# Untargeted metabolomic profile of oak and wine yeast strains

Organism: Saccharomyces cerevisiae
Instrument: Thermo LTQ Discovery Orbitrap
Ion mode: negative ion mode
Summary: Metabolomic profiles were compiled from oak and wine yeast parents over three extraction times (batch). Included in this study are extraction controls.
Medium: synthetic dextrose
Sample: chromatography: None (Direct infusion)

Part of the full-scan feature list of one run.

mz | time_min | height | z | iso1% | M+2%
171.140 | 0.04 | 4.0e4 | - | - | -
94.981 | 0.05 | 2.9e6 | - | - | -
96.960 | 0.06 | 6.8e5 | - | - | -
359.120 | 0.07 | 4.7e5 | - | - | -
366.110 | 0.07 | 3.0e5 | - | - | -
260.874 | 0.07 | 2.0e5 | - | - | -
308.199 | 0.07 | 1.9e5 | - | - | -
141.017 | 0.07 | 1.8e5 | - | - | -
320.988 | 0.07 | 1.8e5 | - | - | -
153.017 | 0.07 | 1.6e5 | - | - | -
212.946 | 0.07 | 1.4e5 | - | - | -
368.110 | 0.07 | 1.4e5 | - | - | -
201.039 | 0.07 | 6.6e4 | - | - | -
274.897 | 0.07 | 6.5e4 | - | - | -
439.274 | 0.07 | 4.6e4 | - | - | -
411.243 | 0.07 | 4.3e4 | - | - | -
178.964 | 0.08 | 8.0e5 | - | - | -
293.180 | 0.08 | 6.5e5 | - | - | -
277.034 | 0.08 | 5.6e5 | - | - | -
299.006 | 0.08 | 5.1e5 | - | - | -
238.892 | 0.08 | 4.9e5 | - | - | -
279.164 | 0.08 | 4.2e5 | 1 | 15 | -
418.956 | 0.08 | 2.6e5 | - | - | -
238.985 | 0.08 | 2.6e5 | - | - | -
208.974 | 0.08 | 2.3e5 | - | - | -
323.190 | 0.08 | 1.1e5 | - | - | -
178.973 | 0.08 | 1.0e5 | - | - | -
374.817 | 0.08 | 5.5e4 | - | - | -
309.175 | 0.08 | 4.9e4 | - | - | -
425.259 | 0.08 | 4.5e4 | - | - | -
277.024 | 0.09 | 5.7e5 | - | - | -
479.070 | 0.09 | 4.1e5 | - | - | -
190.964 | 0.09 | 2.1e5 | - | - | -
487.056 | 0.09 | 4.2e4 | - | - | -
399.747 | 0.09 | 3.7e4 | - | - | -
486.012 | 0.10 | 4.5e4 | - | - | -
195.808 | 0.10 | 4.2e4 | - | - | -
314.865 | 0.10 | 9.4e4 | - | - | -
339.201 | 0.10 | 6.8e4 | - | - | -
699.856 | 0.10 | 4.1e4 | - | - | -
96.961 | 0.11 | 1.9e7 | - | - | -
297.244 | 0.11 | 8.6e4 | - | - | -
680.352 | 0.11 | 4.4e4 | - | - | -
311.296 | 0.11 | 4.2e4 | - | - | -
316.874 | 0.11 | 3.3e4 | - | - | -
318.122 | 0.11 | 3.1e4 | - | - | -
314.877 | 0.12 | 2.4e5 | - | - | -
325.185 | 0.12 | 1.4e5 | - | - | -
66.086 | 0.12 | 2.7e4 | - | - | -
311.169 | 0.13 | 1.4e5 | - | - | -
677.498 | 0.13 | 1.1e5 | 1 | 49 | -
156.927 | 0.13 | 7.7e4 | - | - | -
199.171 | 0.13 | 6.1e4 | - | - | -
271.228 | 0.13 | 4.2e4 | - | - | -
195.927 | 0.13 | 3.8e4 | - | - | -
353.201 | 0.13 | 3.2e4 | - | - | -
96.961 | 0.14 | 2.1e7 | - | - | -
216.910 | 0.14 | 5.9e6 | - | - | -
79.958 | 0.14 | 3.9e6 | - | - | -
227.202 | 0.14 | 2.4e6 | 1 | 15 | -
255.233 | 0.14 | 2.2e6 | 1 | 16 | -
336.859 | 0.14 | 1.4e6 | - | - | -
98.956 | 0.14 | 9.1e5 | - | - | -
218.906 | 0.14 | 4.4e5 | - | - | -
456.809 | 0.14 | 3.8e5 | - | - | -
265.149 | 0.14 | 3.2e5 | 1 | 16 | -
294.183 | 0.14 | 8.7e4 | - | - | -
450.801 | 0.14 | 6.8e4 | - | - | -
276.877 | 0.14 | 6.8e4 | - | - | -
356.843 | 0.14 | 3.1e4 | - | - | -
232.884 | 0.14 | 9.4e5 | - | - | -
101.025 | 0.14 | 5.8e5 | - | - | -
352.833 | 0.14 | 5.1e5 | - | - | -
338.855 | 0.14 | 1.8e5 | - | - | -
98.965 | 0.14 | 1.6e5 | - | - | -
254.904 | 0.14 | 1.1e5 | - | - | -
292.896 | 0.14 | 1.1e5 | - | - | -
241.218 | 0.14 | 1.1e5 | - | - | -
434.827 | 0.14 | 8.4e4 | - | - | -
217.909 | 0.14 | 8.1e4 | - | - | -
458.804 | 0.14 | 6.6e4 | - | - | -
236.894 | 0.14 | 6.5e4 | - | - | -
297.154 | 0.14 | 5.7e4 | - | - | -
299.260 | 0.14 | 5.0e4 | - | - | -
334.871 | 0.14 | 4.4e4 | - | - | -
374.854 | 0.14 | 4.4e4 | - | - | -
83.014 | 0.14 | 4.0e4 | - | - | -
451.329 | 0.14 | 2.4e4 | - | - | -
89.025 | 0.15 | 5.9e5 | - | - | -
113.025 | 0.15 | 5.5e5 | 1 | 5 | -
71.014 | 0.15 | 3.6e5 | - | - | -
59.014 | 0.15 | 2.5e5 | - | - | -
143.036 | 0.15 | 1.8e5 | - | - | -
97.960 | 0.15 | 1.3e5 | - | - | -
81.954 | 0.15 | 1.2e5 | - | - | -
474.779 | 0.15 | 4.8e4 | - | - | -
234.883 | 0.15 | 3.6e4 | - | - | -
783.197 | 0.15 | 3.1e4 | - | - | -
78.959 | 0.16 | 3.7e5 | - | - | -
472.783 | 0.16 | 2.3e5 | - | - | -
